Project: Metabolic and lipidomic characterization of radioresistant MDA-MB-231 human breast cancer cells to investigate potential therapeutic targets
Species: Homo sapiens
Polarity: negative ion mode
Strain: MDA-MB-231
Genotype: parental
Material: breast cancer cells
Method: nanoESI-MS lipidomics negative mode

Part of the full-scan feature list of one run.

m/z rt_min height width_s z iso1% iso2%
760.4 0.67 8.6e3 4 - - -
585.3 0.67 9.9e3 4 - - -
568.2 0.67 7.0e3 13 1 52 25
718.6 0.67 5.9e3 5 - - -
537.0 0.68 1.3e4 17 1 36 -
563.1 0.68 1.4e4 1 - - -
787.2 0.68 8.5e3 14 - - -
785.2 0.68 6.2e3 10 - - -
559.1 0.68 5.9e3 8 - - -
561.8 0.69 6.7e3 7 - - -
608.2 0.69 5.9e3 8 - - -
535.1 0.69 1.0e4 7 - - -
564.6 0.69 7.7e3 1 - - -
595.2 0.69 6.0e3 9 - - -
747.6 0.69 5.7e3 6 - - -
788.5 0.69 9.2e3 5 - - -
566.1 0.69 8.8e3 9 - - -
558.9 0.69 7.7e3 11 1 48 -
535.7 0.70 5.8e3 2 - - -
786.3 0.70 1.0e4 3 - - -
535.3 0.70 8.8e3 4 - - -
887.6 0.70 5.9e3 4 - - -
789.0 0.71 6.7e3 2 1 43 -
885.6 0.71 9.0e3 6 - - -
565.1 0.71 1.0e4 11 - - -
582.8 0.72 5.5e3 19 - - -
785.7 0.72 9.8e3 6 - - -
584.4 0.72 8.5e3 4 - - -
585.0 0.72 1.2e4 15 1 56 -
562.2 0.72 9.9e3 19 - - -
586.9 0.72 8.3e3 19 - - -
760.1 0.72 7.0e3 5 - - -
609.1 0.72 6.5e3 8 - - -
583.1 0.72 6.1e3 16 - - -
789.5 0.72 5.8e3 9 - - -
568.3 0.72 5.6e3 2 - - -
536.6 0.73 8.5e3 3 - - -
584.4 0.73 8.0e3 1 - - -
885.6 0.73 8.3e3 1 - - -
785.4 0.73 7.5e3 2 - - -
596.2 0.73 6.9e3 4 - - -
807.9 0.73 5.5e3 7 - - -
788.5 0.74 9.1e3 2 - - -
568.1 0.74 6.5e3 4 - - -
786.0 0.74 1.1e4 13 - - -
584.2 0.74 8.8e3 5 - - -
586.0 0.74 6.9e3 11 - - -
593.7 0.74 6.1e3 3 - - -
565.7 0.74 6.0e3 4 - - -
564.2 0.75 1.1e4 8 - - -
863.6 0.75 6.1e3 5 1 60 -
611.0 0.75 5.8e3 8 - - -
566.2 0.75 8.6e3 7 - - -
586.6 0.75 6.9e3 11 - - -
578.1 0.75 6.4e3 2 - - -
616.1 0.75 6.7e3 6 - - -
807.4 0.75 5.6e3 6 - - -
535.0 0.75 8.3e3 2 - - -
563.3 0.76 1.3e4 1 - - -
568.2 0.76 5.7e3 2 - - -
596.2 0.76 6.4e3 5 - - -
610.3 0.76 6.3e3 9 - - -
885.6 0.76 8.2e3 1 - - -
747.6 0.76 6.7e3 3 - - -
887.7 0.76 6.7e3 4 - - -
760.8 0.77 6.8e3 6 - - -
835.5 0.77 6.1e3 9 - - -
608.6 0.77 6.9e3 11 - - -
564.0 0.77 1.0e4 9 - - -
747.6 0.77 7.2e3 4 - - -
565.0 0.77 1.1e4 7 - - -
788.1 0.77 7.8e3 2 - - -
564.8 0.78 9.0e3 3 - - -
886.6 0.78 5.8e3 9 - - -
584.9 0.78 1.2e4 14 - - -
568.4 0.78 5.8e3 1 - - -
885.6 0.78 9.8e3 3 - - -
788.6 0.79 9.0e3 2 - - -
611.0 0.79 5.8e3 14 - - -
566.1 0.79 7.7e3 12 - - -
610.1 0.79 5.6e3 2 - - -
807.6 0.79 5.5e3 3 - - -
788.0 0.79 1.0e4 5 - - -
536.8 0.79 9.3e3 1 - - -
759.8 0.79 7.1e3 8 - - -
561.4 0.79 6.1e3 2 - - -
534.5 0.79 6.8e3 2 - - -
563.2 0.79 1.6e4 6 - - -
786.6 0.80 9.0e3 2 - - -
562.4 0.80 6.3e3 1 - - -
566.4 0.80 5.9e3 1 - - -
537.1 0.81 1.2e4 29 1 25 -
564.1 0.81 1.1e4 7 - - -
786.0 0.81 9.5e3 1 - - -
608.8 0.81 7.7e3 12 - - -
596.2 0.81 6.6e3 5 - - -
863.7 0.81 5.8e3 4 1 67 -
561.5 0.81 7.2e3 16 - - -
559.0 0.81 6.4e3 10 - - -
608.6 0.81 5.9e3 13 - - -
610.2 0.81 7.0e3 11 - - -
535.1 0.81 9.1e3 9 - - -
760.3 0.82 7.8e3 6 - - -
539.2 0.82 5.8e3 4 - - -
587.1 0.82 7.5e3 8 - - -
885.6 0.82 9.0e3 1 1 52 -
562.5 0.82 8.0e3 1 - - -
887.6 0.82 7.2e3 6 - - -
568.4 0.82 5.9e3 2 - - -
584.4 0.82 8.9e3 3 - - -
561.9 0.82 6.4e3 5 - - -
565.7 0.82 5.7e3 2 - - -
534.8 0.82 8.7e3 7 - - -
785.6 0.83 6.4e3 1 - - -
788.3 0.83 9.1e3 6 - - -
536.3 0.83 6.6e3 8 - - -
561.5 0.84 5.6e3 1 - - -
863.6 0.84 5.5e3 3 - - -
887.7 0.84 6.8e3 2 - - -
595.2 0.84 7.1e3 7 - - -
608.2 0.84 6.2e3 14 - - -
616.0 0.84 5.8e3 6 - - -
558.6 0.85 6.2e3 5 - - -
568.2 0.85 7.8e3 9 - - -
760.1 0.85 8.1e3 3 1 67 -
561.1 0.85 7.1e3 7 - - -
563.3 0.85 1.4e4 1 - - -
578.1 0.85 6.2e3 4 1 48 -
563.0 0.86 1.6e4 23 - - -
565.2 0.86 9.9e3 9 - - -
760.3 0.86 8.7e3 16 - - -
586.5 0.86 7.2e3 9 - - -
559.0 0.86 6.5e3 9 - - -
561.8 0.86 5.7e3 2 - - -
886.6 0.87 5.9e3 6 - - -
536.8 0.87 1.1e4 2 - - -
537.3 0.87 8.3e3 1 - - -
807.8 0.87 5.9e3 21 - - -
786.4 0.87 1.1e4 11 - - -
584.1 0.87 7.2e3 8 - - -
789.6 0.87 6.4e3 6 1 63 -
835.7 0.87 6.1e3 11 - - -
608.8 0.87 6.2e3 17 - - -
747.6 0.87 5.7e3 3 - - -
615.9 0.87 5.6e3 7 - - -
785.5 0.88 8.0e3 4 - - -
596.2 0.88 5.9e3 6 - - -
594.9 0.88 5.7e3 6 - - -
788.3 0.88 1.0e4 10 - - -
577.9 0.88 5.7e3 5 - - -
885.6 0.88 9.5e3 4 - - -
593.8 0.88 8.6e3 1 - - -
566.2 0.88 8.3e3 6 - - -
616.1 0.88 6.2e3 2 1 48 -
536.7 0.89 1.0e4 2 - - -
760.0 0.89 8.9e3 4 - - -
584.4 0.89 8.5e3 2 - - -
596.2 0.89 6.4e3 4 - - -
789.5 0.89 5.6e3 7 - - -
747.6 0.89 7.3e3 4 - - -
595.3 0.89 6.1e3 8 - - -
761.2 0.90 7.3e3 20 - - -
616.0 0.90 5.9e3 5 - - -
585.1 0.90 1.1e4 15 1 55 -
584.0 0.90 6.1e3 6 - - -
578.0 0.90 6.4e3 16 - - -
788.4 0.90 1.0e4 9 - - -
863.7 0.90 6.1e3 4 1 55 -
563.2 0.91 1.4e4 2 - - -
786.3 0.91 1.0e4 14 - - -
561.5 0.91 5.7e3 8 - - -
561.9 0.91 6.9e3 5 - - -
563.8 0.91 9.2e3 4 - - -
759.9 0.91 7.7e3 4 - - -
585.9 0.91 7.0e3 14 - - -
787.4 0.92 6.1e3 5 - - -
887.8 0.92 6.4e3 1 1 62 -
583.1 0.92 5.7e3 3 - - -
568.1 0.93 5.9e3 8 - - -
582.4 0.93 5.6e3 8 - - -
610.7 0.93 5.9e3 4 - - -
594.4 0.93 1.0e4 1 1 61 -
885.6 0.93 9.8e3 5 - - -
582.8 0.93 6.6e3 19 1 54 -
558.9 0.94 5.9e3 6 - - -
585.7 0.94 5.8e3 3 - - -
835.6 0.94 5.6e3 4 - - -
887.6 0.94 7.5e3 6 1 55 -
565.4 0.94 7.9e3 1 - - -
587.2 0.94 7.6e3 4 - - -
760.6 0.94 7.6e3 2 - - -
596.3 0.94 5.8e3 6 - - -
594.2 0.94 1.2e4 5 - - -
562.3 0.94 9.8e3 12 - - -
534.8 0.94 7.3e3 4 - - -
610.8 0.94 6.3e3 9 - - -
886.5 0.94 5.8e3 4 - - -
787.1 0.95 7.7e3 13 - - -
560.8 0.95 6.4e3 6 - - -
787.8 0.95 6.4e3 6 - - -
564.9 0.95 9.8e3 10 - - -
568.3 0.96 5.9e3 1 - - -
584.4 0.96 8.5e3 6 - - -
594.2 0.96 1.1e4 4 - - -
586.1 0.96 6.4e3 10 - - -
747.5 0.96 6.4e3 3 1 69 29
583.1 0.96 5.9e3 11 - - -
564.6 0.96 1.1e4 6 - - -
786.0 0.96 1.1e4 7 - - -
537.3 0.96 1.1e4 2 - - -
759.9 0.96 7.4e3 3 - - -
578.2 0.97 5.9e3 6 - - -
885.6 0.97 9.8e3 7 - - -
586.9 0.97 8.5e3 11 - - -
609.2 0.97 5.8e3 2 - - -
887.6 0.97 7.1e3 4 - - -
561.9 0.97 6.1e3 1 - - -
718.6 0.97 5.6e3 5 - - -
616.0 0.97 5.7e3 6 - - -
537.8 0.97 5.5e3 3 - - -
596.1 0.98 5.9e3 2 - - -
565.8 0.98 5.7e3 1 - - -
807.6 0.98 5.9e3 2 - - -
566.2 0.98 7.7e3 8 1 49 -
608.1 0.98 6.6e3 8 - - -
536.0 0.99 6.8e3 12 - - -
610.3 0.99 6.7e3 18 - - -
563.3 0.99 1.3e4 2 - - -
565.1 0.99 9.6e3 2 - - -
586.0 1.00 6.2e3 15 - - -
561.1 1.00 7.5e3 13 - - -
566.0 1.00 7.4e3 6 - - -
616.1 1.00 6.8e3 6 - - -
558.6 1.00 5.7e3 6 - - -
786.3 1.00 1.1e4 2 - - -
563.9 1.00 1.0e4 2 - - -
835.6 1.01 5.7e3 3 - - -
611.1 1.01 6.1e3 7 - - -
786.1 1.01 1.1e4 6 - - -
807.6 1.01 6.0e3 5 - - -
534.7 1.02 6.4e3 1 - - -
560.9 1.02 6.2e3 1 - - -
509.1 1.02 6.2e3 6 - - -
761.2 1.02 5.8e3 10 1 60 -
747.6 1.02 5.8e3 5 - - -
535.1 1.02 9.2e3 12 - - -
586.7 1.03 7.7e3 11 - - -
584.9 1.03 1.0e4 1 - - -
595.2 1.03 5.8e3 9 - - -
565.1 1.03 1.0e4 6 - - -
788.4 1.04 9.6e3 10 - - -
786.7 1.04 7.7e3 3 - - -
596.2 1.04 5.8e3 5 - - -
559.0 1.04 5.7e3 10 - - -
592.1 1.04 5.7e3 3 - - -
616.0 1.04 6.0e3 8 1 62 -
564.1 1.05 1.1e4 19 - - -
593.7 1.05 7.9e3 1 - - -
584.7 1.05 1.3e4 10 - - -
537.1 1.05 1.2e4 6 - - -
885.6 1.05 1.0e4 6 - - -
563.3 1.06 1.4e4 2 - - -
785.6 1.06 8.2e3 1 - - -
585.0 1.06 1.2e4 7 - - -
566.1 1.06 8.1e3 10 - - -
583.8 1.06 6.9e3 3 - - -
584.3 1.06 9.0e3 4 - - -
561.3 1.06 7.1e3 10 - - -
592.1 1.06 6.6e3 5 - - -
786.0 1.07 1.1e4 3 - - -
535.2 1.07 9.3e3 10 - - -
536.2 1.07 6.3e3 13 - - -
759.9 1.07 7.8e3 10 1 63 -
863.6 1.07 6.3e3 4 1 63 -
563.1 1.07 1.5e4 13 - - -
536.5 1.07 9.1e3 4 - - -
568.3 1.07 5.5e3 1 - - -
760.4 1.08 9.2e3 9 - - -
561.5 1.08 8.1e3 3 - - -
885.7 1.08 8.1e3 1 - - -
788.4 1.08 1.1e4 9 - - -
583.9 1.08 5.7e3 3 - - -
608.6 1.08 6.3e3 13 - - -
568.2 1.08 5.9e3 9 - - -
596.2 1.08 5.6e3 6 - - -
608.1 1.08 5.7e3 5 - - -
595.2 1.09 5.9e3 7 - - -
509.1 1.09 5.7e3 9 - - -
786.1 1.09 1.2e4 15 - - -
562.4 1.09 9.2e3 1 - - -
785.6 1.09 8.8e3 1 - - -
608.9 1.09 7.1e3 15 - - -
609.1 1.09 6.4e3 2 - - -
747.6 1.10 6.5e3 5 1 68 -
835.5 1.10 5.8e3 5 - - -
564.3 1.10 1.1e4 6 - - -
568.1 1.10 6.8e3 2 - - -
594.1 1.10 1.2e4 8 - - -
585.4 1.10 8.5e3 1 - - -
565.6 1.10 7.1e3 2 - - -
616.2 1.10 5.5e3 1 - - -
788.6 1.10 9.5e3 2 1 59 -
608.7 1.10 7.1e3 24 - - -
610.0 1.10 5.9e3 3 - - -
786.3 1.11 1.1e4 4 - - -
587.0 1.11 8.0e3 4 1 47 -
558.9 1.11 6.0e3 6 - - -
610.8 1.11 5.7e3 18 - - -
539.0 1.11 5.6e3 10 - - -
612.4 1.11 5.5e3 12 - - -
565.1 1.11 1.1e4 5 - - -
786.7 1.11 9.0e3 6 - - -
562.0 1.12 7.7e3 4 - - -
835.5 1.12 5.5e3 5 - - -
563.2 1.12 1.4e4 1 - - -
747.5 1.12 5.8e3 4 - - -
785.3 1.12 6.8e3 3 - - -
887.7 1.12 6.0e3 2 - - -
558.8 1.13 6.4e3 11 - - -
583.1 1.13 6.1e3 11 - - -
511.1 1.13 5.8e3 7 - - -
578.3 1.13 5.5e3 1 - - -
536.3 1.14 9.3e3 10 - - -
562.0 1.14 7.1e3 10 - - -
565.0 1.14 1.0e4 8 - - -
585.1 1.14 1.2e4 6 - - -
584.0 1.14 6.4e3 7 - - -
561.2 1.14 6.7e3 8 - - -
608.2 1.15 5.6e3 9 - - -
818.5 1.15 5.5e3 3 - - -
539.1 1.15 5.9e3 6 - - -
564.0 1.15 1.1e4 17 - - -
535.1 1.15 9.6e3 9 - - -
568.2 1.15 7.7e3 7 - - -
886.6 1.15 6.5e3 6 - - -
863.6 1.15 6.3e3 4 - - -
609.2 1.15 6.2e3 5 - - -
788.4 1.15 1.1e4 10 - - -
595.2 1.15 6.4e3 3 - - -
610.0 1.15 5.9e3 1 - - -
759.9 1.16 7.2e3 3 - - -
885.3 1.16 7.0e3 1 - - -
562.7 1.16 1.4e4 2 - - -
616.0 1.16 6.0e3 15 1 60 -
616.2 1.16 5.9e3 5 1 61 -
537.3 1.16 1.2e4 3 - - -
611.9 1.16 6.0e3 7 - - -
568.3 1.16 5.7e3 1 - - -
534.6 1.17 6.2e3 3 - - -
596.3 1.17 5.9e3 5 - - -
584.5 1.17 1.1e4 13 - - -
760.1 1.17 8.1e3 7 - - -
562.0 1.17 7.2e3 11 - - -
587.2 1.17 6.9e3 2 - - -
747.6 1.17 6.3e3 5 1 74 -
565.8 1.17 5.8e3 2 - - -
593.8 1.17 8.0e3 2 - - -
560.9 1.17 6.6e3 5 - - -
610.0 1.17 6.2e3 3 - - -
586.9 1.18 6.8e3 3 - - -
537.0 1.18 1.2e4 7 1 38 -
596.1 1.18 6.2e3 7 - - -
584.8 1.18 1.1e4 9 - - -
592.1 1.19 5.7e3 11 - - -
863.6 1.19 6.2e3 4 - - -
578.0 1.19 5.8e3 8 1 48 -
535.9 1.19 5.8e3 4 - - -
585.3 1.19 9.1e3 2 - - -
562.1 1.19 7.9e3 11 - - -
835.6 1.19 6.6e3 11 - - -
610.5 1.19 5.8e3 6 - - -
785.9 1.20 1.2e4 9 - - -
586.7 1.20 7.3e3 10 - - -
785.3 1.20 7.4e3 3 - - -
594.9 1.20 5.6e3 5 - - -
565.3 1.21 9.4e3 2 - - -
887.8 1.21 6.1e3 1 1 58 -
789.4 1.21 6.0e3 11 - - -
566.1 1.21 8.5e3 13 1 50 -
760.5 1.21 7.7e3 13 - - -
747.6 1.21 6.3e3 3 - - -
535.1 1.21 8.9e3 9 - - -
761.2 1.21 5.7e3 16 1 59 -
587.1 1.21 6.9e3 1 - - -
585.0 1.21 1.1e4 4 - - -
786.6 1.21 8.4e3 1 - - -
536.6 1.21 8.1e3 1 - - -
596.3 1.21 5.7e3 1 - - -
584.1 1.22 6.3e3 5 - - -
787.2 1.22 7.5e3 11 - - -
537.1 1.22 1.3e4 5 - - -
594.2 1.22 1.1e4 4 1 38 -
808.1 1.22 5.9e3 9 - - -
539.2 1.22 5.6e3 7 - - -
610.0 1.22 6.3e3 5 - - -
887.6 1.23 7.6e3 14 - - -
583.0 1.23 6.0e3 7 - - -
564.2 1.23 1.1e4 10 - - -
595.1 1.23 6.2e3 10 - - -
807.6 1.24 6.7e3 5 - - -
